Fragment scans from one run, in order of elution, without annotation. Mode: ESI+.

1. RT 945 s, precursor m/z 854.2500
281.039 7
283.248 8
355.155 15
356.192 29
357.155 20
358.085 8
359.065 9
371.177 11
372.127 8
373.133 16
375.068 8
431.036 22
432.094 11
441.308 8
505.163 12
506.260 11
522.997 10
579.420 7
630.679 10
637.412 9
655.607 8
709.466 8
718.004 7
753.037 8
768.890 32
769.787 19
782.749 7
791.367 15
794.838 20
796.726 10
807.677 9
818.473 37
819.280 100
835.480 39
836.556 33
837.544 70

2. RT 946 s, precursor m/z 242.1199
81.063 4
93.938 6
111.118 15
122.061 7
132.901 5
157.087 18
159.824 13
167.184 5
168.097 8
169.025 10
177.210 5
181.080 8
182.074 35
182.853 29
196.151 48
199.880 70
205.244 6
206.148 20
210.085 13
212.127 5
223.146 34
224.182 100
225.184 84
226.014 18

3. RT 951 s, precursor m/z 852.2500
193.085 15
357.175 19
395.174 12
397.266 8
429.101 10
447.180 9
498.955 7
506.183 8
577.468 7
592.898 10
603.329 13
607.379 7
630.843 6
634.826 6
643.987 6
662.406 13
682.173 13
688.450 12
716.062 28
717.214 7
722.564 8
731.026 7
766.290 9
767.246 100
767.976 14
778.659 6
789.135 25
791.775 11
792.496 18
808.309 7
815.236 11
816.359 22
817.132 28
833.803 14
834.523 15
842.593 8

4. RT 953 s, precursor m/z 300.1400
87.877 8
113.059 13
114.119 11
156.025 5
158.960 10
161.199 4
163.133 10
164.088 21
168.061 13
176.097 8
199.081 6
206.108 12
212.236 9
223.113 18
238.290 6
240.150 25
241.096 9
242.083 9
243.212 9
245.277 10
254.025 24
265.265 26
272.226 9
282.211 97
283.186 100
284.120 7
291.015 17

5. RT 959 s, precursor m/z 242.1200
98.110 6
124.041 12
125.123 9
142.054 9
153.080 4
156.093 24
163.949 11
169.122 15
170.190 5
182.190 48
183.072 11
195.181 9
197.120 19
198.098 8
199.027 4
200.243 63
206.264 11
223.186 12
224.170 100
225.187 46

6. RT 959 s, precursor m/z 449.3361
109.100 23
120.946 16
123.117 32
143.936 17
263.195 16
281.167 16
306.851 14
328.833 100
337.234 39
340.932 17
367.047 16
384.897 18
431.317 22

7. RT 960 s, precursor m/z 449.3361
151.116 5
193.092 4
238.967 4
263.174 5
290.192 6
295.242 5
319.217 4
337.206 8
349.191 4
363.952 8
364.837 7
375.391 8
386.969 6
389.176 24
391.239 12
392.074 4
393.041 4
403.203 6
407.996 4
413.406 10
431.211 100
432.286 15
440.377 22

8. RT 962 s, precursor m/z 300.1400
113.850 13
138.008 5
140.115 6
167.969 18
181.084 8
196.967 6
199.969 9
213.033 20
214.869 7
224.117 5
233.997 9
240.981 7
242.232 10
246.120 10
252.253 6
254.203 8
257.041 10
258.096 7
265.207 11
272.091 6
279.841 5
282.071 24
283.162 100

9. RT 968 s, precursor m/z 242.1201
85.029 8
100.082 5
108.103 19
111.095 11
113.066 10
121.913 19
123.122 30
124.934 4
133.070 22
138.024 10
139.089 13
140.170 18
151.096 12
155.194 11
160.016 17
164.135 18
170.147 16
172.067 8
177.891 4
182.177 100
183.204 25
184.094 18
199.072 25
200.079 93
201.197 20
213.164 10
225.152 64

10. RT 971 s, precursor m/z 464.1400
149.044 24
151.041 8
326.985 7
341.016 24
342.018 23
343.015 100
359.030 13
360.026 11
361.026 69
409.899 4
431.085 42

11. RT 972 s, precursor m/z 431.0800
147.065 9
149.045 30
150.044 4
151.041 9
326.983 7
341.017 21
342.018 20
343.015 100
359.028 14
360.029 14
361.026 68
431.086 11

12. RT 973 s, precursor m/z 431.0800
340.967 16
341.943 16
342.938 100
360.906 16

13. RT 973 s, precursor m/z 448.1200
147.065 9
149.045 31
150.044 12
151.041 15
225.043 6
226.043 5
326.981 5
327.983 10
342.017 22
343.015 42
344.015 100
360.029 17
361.026 29
362.026 63
432.086 6

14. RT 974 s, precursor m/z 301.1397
113.025 5
199.217 5
240.257 100
241.123 6
244.926 7
269.216 6
283.256 13
284.299 6

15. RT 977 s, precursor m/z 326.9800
215.070 1
310.963 1
311.959 1
326.984 100

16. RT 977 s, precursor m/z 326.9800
81.021 17
122.984 27
133.012 31
137.078 9
139.056 8
153.166 7
166.003 7
168.003 9
171.181 9
177.104 20
179.128 29
181.958 25
183.128 20
195.013 12
197.068 36
198.126 8
210.128 10
214.924 24
221.077 12
238.218 7
239.138 30
250.942 64
253.082 41
265.207 19
266.249 24
267.110 27
268.253 20
281.153 15
282.170 10
285.093 58
293.259 14
299.164 17
306.946 9
308.373 67
309.158 100
310.347 16

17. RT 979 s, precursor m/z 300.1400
113.057 5
138.830 10
141.028 5
146.918 8
157.180 5
164.845 12
168.022 9
184.793 5
186.113 6
210.837 9
212.175 14
216.036 14
226.799 8
234.107 6
240.046 8
241.107 28
242.168 12
254.107 9
258.052 11
264.191 6
282.150 58
283.050 100
283.985 11

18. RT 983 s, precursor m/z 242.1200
81.072 4
129.946 6
144.016 4
159.142 7
164.074 7
168.098 8
180.941 4
182.128 60
183.079 17
196.013 16
200.013 26
200.881 11
206.093 17
223.161 14
224.173 100
225.166 43

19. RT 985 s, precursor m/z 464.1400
445.524 10
446.491 24
447.106 100

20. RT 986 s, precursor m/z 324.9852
309.962 1
324.986 100

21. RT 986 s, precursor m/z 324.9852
123.016 15
136.952 9
151.084 7
153.049 4
177.146 7
181.062 8
193.123 8
195.105 9
209.070 6
211.135 7
223.115 5
233.148 4
236.079 4
237.106 20
241.189 6
249.213 4
251.096 7
253.212 5
264.139 11
265.035 27
267.164 18
268.224 4
279.203 10
283.178 5
289.199 11
291.112 8
293.180 7
306.190 23
307.174 100
308.237 6

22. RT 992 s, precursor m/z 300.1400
81.117 13
114.137 15
121.051 20
140.170 8
140.954 7
153.933 6
159.007 10
168.008 6
175.090 7
199.117 9
211.922 9
213.269 9
217.199 11
219.189 7
222.221 4
224.019 11
225.243 7
232.977 5
240.209 18
241.150 19
254.285 25
264.175 8
268.015 13
282.315 68
283.337 100

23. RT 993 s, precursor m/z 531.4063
111.039 8
273.121 34
291.114 26
345.142 100
512.659 5
513.349 38

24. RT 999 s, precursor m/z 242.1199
80.996 7
88.040 4
100.094 6
104.936 9
145.052 5
154.093 12
169.107 12
171.933 4
179.206 6
182.187 78
183.194 7
195.196 6
196.189 21
199.867 20
205.228 8
224.197 100

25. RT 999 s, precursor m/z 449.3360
109.100 19
123.041 20
137.132 26
151.146 15
236.161 14
237.220 12
237.233 12
275.069 15
328.834 100
337.235 23
345.084 15
351.790 14
362.669 15
396.312 13
430.161 13
431.219 15
431.317 19
431.348 16
432.136 13

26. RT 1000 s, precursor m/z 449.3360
97.064 5
123.040 4
140.834 6
149.127 8
151.121 6
185.091 5
192.929 4
195.202 5
235.146 5
291.191 9
295.277 5
307.194 7
309.321 5
334.999 9
335.874 5
344.281 6
345.292 9
347.405 6
349.144 9
361.250 14
364.036 7
365.067 6
375.378 13
387.041 5
389.357 21
391.320 19
403.489 8
407.397 9
413.440 21
414.236 6
421.363 7
431.290 100
432.316 11
433.141 21
437.027 4
440.427 26

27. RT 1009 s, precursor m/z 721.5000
373.124 7
385.196 6
387.189 11
421.298 9
477.134 7
499.762 8
519.274 6
533.472 8
563.460 10
585.124 6
585.851 7
588.662 6
591.153 11
601.267 8
605.458 13
633.310 13
635.807 36
636.704 66
650.438 7
654.368 7
657.855 13
658.532 10
660.190 21
661.416 100
662.663 12
663.436 18
664.405 15
665.343 8
675.326 14
677.204 9
685.610 19
694.463 10
702.443 23
703.519 48
704.554 39
713.057 10

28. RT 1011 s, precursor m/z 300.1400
154.025 9
156.010 7
160.008 8
168.162 31
182.113 8
183.229 14
185.156 7
191.188 17
193.079 13
200.137 19
205.155 7
206.125 9
207.012 7
213.237 7
221.159 4
223.229 31
226.189 9
231.076 8
237.030 9
240.146 37
242.220 11
245.274 19
254.286 62
254.976 14
257.830 16
260.157 10
265.169 39
270.139 13
282.316 100

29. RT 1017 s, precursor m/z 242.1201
81.091 16
88.036 5
98.102 6
128.010 5
137.011 17
144.080 9
146.074 6
154.038 7
154.995 4
159.150 8
164.166 17
168.130 6
169.190 17
180.171 9
182.094 53
183.166 17
184.067 5
196.187 25
199.134 13
200.044 18
200.983 4
204.995 5
212.225 6
224.089 100
225.049 29

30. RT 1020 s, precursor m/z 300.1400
106.117 7
113.901 6
134.109 11
158.893 4
165.066 5
167.977 7
169.108 12
179.787 8
197.094 15
209.265 5
211.811 8
225.256 27
227.157 8
240.173 51
241.217 26
241.991 5
243.112 4
254.264 22
255.152 4
257.010 5
264.241 5
265.224 6
268.161 5
273.251 8
276.983 7
281.753 24
283.173 100

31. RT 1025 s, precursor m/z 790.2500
109.013 17
130.989 16
133.086 81
152.105 15
194.207 17
227.201 34
237.079 78
259.731 17
281.051 31
323.216 16
341.019 38
355.070 100
357.144 29
359.030 21
429.088 32
465.461 16
516.720 19
520.384 16
614.657 21
705.319 24
720.704 16
764.869 16

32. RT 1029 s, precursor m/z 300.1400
90.021 5
106.126 18
159.073 6
168.065 5
172.149 11
182.914 13
200.194 6
223.280 25
227.243 7
240.184 62
241.032 13
244.175 10
247.264 5
254.112 38
258.230 19
259.039 7
266.244 21
267.291 4
282.250 100
283.266 70

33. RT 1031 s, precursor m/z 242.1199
74.064 4
81.035 5
108.979 6
115.131 4
136.880 9
151.887 6
157.102 8
165.176 5
168.093 10
169.028 9
170.146 7
182.092 30
195.083 8
196.051 13
197.933 6
200.122 15
207.164 6
214.207 19
224.103 100
225.063 40

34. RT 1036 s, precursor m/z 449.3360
151.005 8
185.239 5
249.208 5
267.254 5
319.262 6
337.295 6
349.355 8
361.322 17
364.028 8
367.419 5
371.309 6
373.252 4
375.212 6
387.289 7
389.108 32
390.073 5
391.289 12
392.333 5
398.396 6
404.712 4
405.498 4
408.141 6
413.295 9
431.346 100
432.326 12
433.148 12
440.695 20
449.339 88

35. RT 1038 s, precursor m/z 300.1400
114.031 6
123.162 6
138.128 10
141.158 8
164.943 9
169.109 7
170.156 8
209.146 8
212.057 10
215.092 5
227.260 5
258.141 14
264.008 6
269.144 5
282.151 32
283.346 100

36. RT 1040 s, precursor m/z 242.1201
81.041 21
98.085 17
122.074 4
123.087 7
125.883 5
140.017 9
144.076 10
168.115 8
169.203 30
170.129 5
182.064 45
183.061 17
185.099 6
196.231 25
212.244 7
222.970 13
224.118 100
225.146 65

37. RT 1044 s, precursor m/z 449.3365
94.929 13
95.085 19
109.100 22
123.081 25
123.117 24
128.954 18
140.022 18
229.144 12
229.157 14
288.784 15
289.967 16
328.833 100
337.231 23
361.306 15
364.797 17
431.300 16
431.355 27
437.146 15

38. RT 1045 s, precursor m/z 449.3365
109.124 5
213.237 5
291.229 6
294.978 5
329.153 6
335.230 5
337.283 7
345.259 4
361.371 17
364.990 7
367.137 7
375.455 6
387.253 13
389.301 24
390.735 5
403.307 7
405.431 8
413.272 16
421.447 5
431.295 100
432.309 11
433.144 10
440.270 20
441.036 13
449.331 81

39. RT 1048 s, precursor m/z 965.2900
265.119 5
309.107 5
313.125 8
421.015 5
603.386 6
615.151 5
623.356 12
634.322 5
655.398 11
674.261 5
683.253 5
715.013 10
718.654 6
737.942 5
743.698 9
829.226 6
829.900 5
846.943 5
849.604 6
876.830 8
879.362 9
880.246 35
891.596 5
893.073 7
902.384 5
905.289 12
906.013 6
907.507 5
913.507 7
920.804 8
929.346 13
933.714 5
935.672 5
947.329 100
948.564 23
955.656 5

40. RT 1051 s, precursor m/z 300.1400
113.987 25
149.962 7
152.911 5
179.162 17
188.991 7
198.150 7
200.047 4
212.170 26
240.045 27
241.136 8
241.862 22
244.127 7
245.009 10
246.067 6
258.048 16
258.970 23
264.143 10
265.215 29
268.266 8
282.266 65
283.194 100
283.799 9

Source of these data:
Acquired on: LTQ Velos ETD
Sample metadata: method: lipidomics LC-MS/MS positive mode; run type: blank
Title: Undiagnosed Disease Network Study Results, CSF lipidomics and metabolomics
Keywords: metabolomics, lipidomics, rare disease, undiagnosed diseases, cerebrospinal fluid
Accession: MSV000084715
